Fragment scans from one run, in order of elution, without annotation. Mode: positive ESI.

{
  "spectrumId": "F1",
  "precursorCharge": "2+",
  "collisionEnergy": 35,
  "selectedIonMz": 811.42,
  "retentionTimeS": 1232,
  "ions": [[666.13, 340], [679.72, 624], [680.42, 689], [722.58, 274], [723.38, 93], [727.62, 78], [736.30, 895], [736.98, 999], [788.05, 269], [793.49, 154], [994.40, 97], [1065.36, 154], [1066.45, 113], [1164.44, 353], [1165.40, 255], [1166.43, 70], [1221.46, 161], [1222.49, 137]]
}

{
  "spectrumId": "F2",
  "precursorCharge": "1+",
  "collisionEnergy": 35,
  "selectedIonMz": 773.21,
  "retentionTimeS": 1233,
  "ions": [[302.07, 114], [316.03, 34], [317.13, 999], [359.09, 44], [448.90, 44], [461.05, 21], [478.97, 51], [592.47, 23], [611.12, 25], [641.11, 40], [754.23, 35], [755.21, 41]]
}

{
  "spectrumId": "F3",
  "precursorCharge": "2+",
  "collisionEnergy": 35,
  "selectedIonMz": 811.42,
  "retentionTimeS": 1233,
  "ions": [[666.07, 237], [666.87, 36], [680.07, 658], [681.03, 130], [722.63, 186], [727.66, 61], [736.56, 999], [737.40, 173], [788.04, 131], [793.20, 57], [994.39, 50], [1065.42, 87], [1066.36, 65], [1164.51, 195], [1165.45, 161], [1166.51, 45], [1221.45, 99], [1222.49, 79]]
}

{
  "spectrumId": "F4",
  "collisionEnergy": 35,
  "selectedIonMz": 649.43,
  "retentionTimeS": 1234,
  "ions": [[359.98, 104], [561.10, 105], [580.02, 186], [608.79, 83], [633.68, 999]]
}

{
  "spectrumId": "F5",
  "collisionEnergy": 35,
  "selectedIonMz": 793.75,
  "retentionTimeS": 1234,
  "ions": [[360.01, 278], [690.25, 236], [747.68, 440], [750.78, 385], [768.85, 245], [770.83, 376], [772.50, 302], [774.35, 999]]
}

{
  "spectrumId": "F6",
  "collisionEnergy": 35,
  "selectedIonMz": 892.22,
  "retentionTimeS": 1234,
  "ions": [[360.09, 502], [747.91, 967], [796.32, 558], [854.84, 540], [866.44, 969], [869.06, 821], [870.72, 999], [871.40, 878]]
}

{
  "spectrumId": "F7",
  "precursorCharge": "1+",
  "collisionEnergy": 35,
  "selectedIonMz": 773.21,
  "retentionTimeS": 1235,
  "ions": [[302.16, 99], [317.14, 999], [359.08, 62], [449.19, 82], [461.08, 37], [478.90, 61], [610.93, 38], [640.88, 76], [675.41, 22], [750.79, 23]]
}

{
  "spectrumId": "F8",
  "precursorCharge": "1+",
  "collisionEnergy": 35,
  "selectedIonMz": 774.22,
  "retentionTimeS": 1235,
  "ions": [[303.06, 119], [310.26, 163], [317.18, 999], [318.30, 825], [449.68, 129], [450.32, 146], [480.19, 120], [492.18, 194], [568.41, 138], [598.23, 162], [605.34, 119], [642.15, 126], [677.11, 143], [680.13, 225], [714.51, 732], [725.14, 115], [743.42, 97], [755.79, 182]]
}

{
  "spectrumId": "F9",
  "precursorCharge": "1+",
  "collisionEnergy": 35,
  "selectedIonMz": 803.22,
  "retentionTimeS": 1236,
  "ions": [[317.14, 35], [332.16, 190], [347.15, 999], [389.12, 81], [479.11, 67], [508.97, 78], [611.46, 29], [640.99, 66], [670.58, 62], [747.69, 31], [759.07, 30], [770.79, 34], [772.08, 35], [780.98, 22], [783.12, 59], [784.15, 44], [784.98, 67], [785.93, 36]]
}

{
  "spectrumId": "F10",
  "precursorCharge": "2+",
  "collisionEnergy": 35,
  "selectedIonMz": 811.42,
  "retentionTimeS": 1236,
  "ions": [[666.06, 370], [679.69, 583], [680.45, 717], [722.73, 371], [727.61, 114], [736.30, 888], [736.98, 999], [788.08, 270], [792.96, 101], [994.37, 83], [1065.36, 107], [1066.50, 75], [1164.48, 317], [1165.46, 265], [1166.46, 83], [1221.46, 171], [1222.46, 131], [1223.36, 73]]
}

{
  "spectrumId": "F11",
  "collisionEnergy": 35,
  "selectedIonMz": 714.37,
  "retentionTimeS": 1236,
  "ions": [[360.03, 369], [561.15, 421], [643.60, 310], [676.82, 422], [685.51, 351], [696.98, 999]]
}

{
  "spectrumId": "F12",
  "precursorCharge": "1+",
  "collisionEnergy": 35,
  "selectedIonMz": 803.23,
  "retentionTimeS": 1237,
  "ions": [[331.54, 45], [332.20, 149], [347.13, 999], [389.06, 115], [478.91, 58], [491.24, 34], [508.95, 66], [640.98, 54], [670.96, 53]]
}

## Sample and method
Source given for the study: Spinacia oleracea
MS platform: LTQ-FT (Thermo Fisher Scientific)
Run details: cultivar: Nihon; treatment: UV cut film; tissue: leaf
Accession: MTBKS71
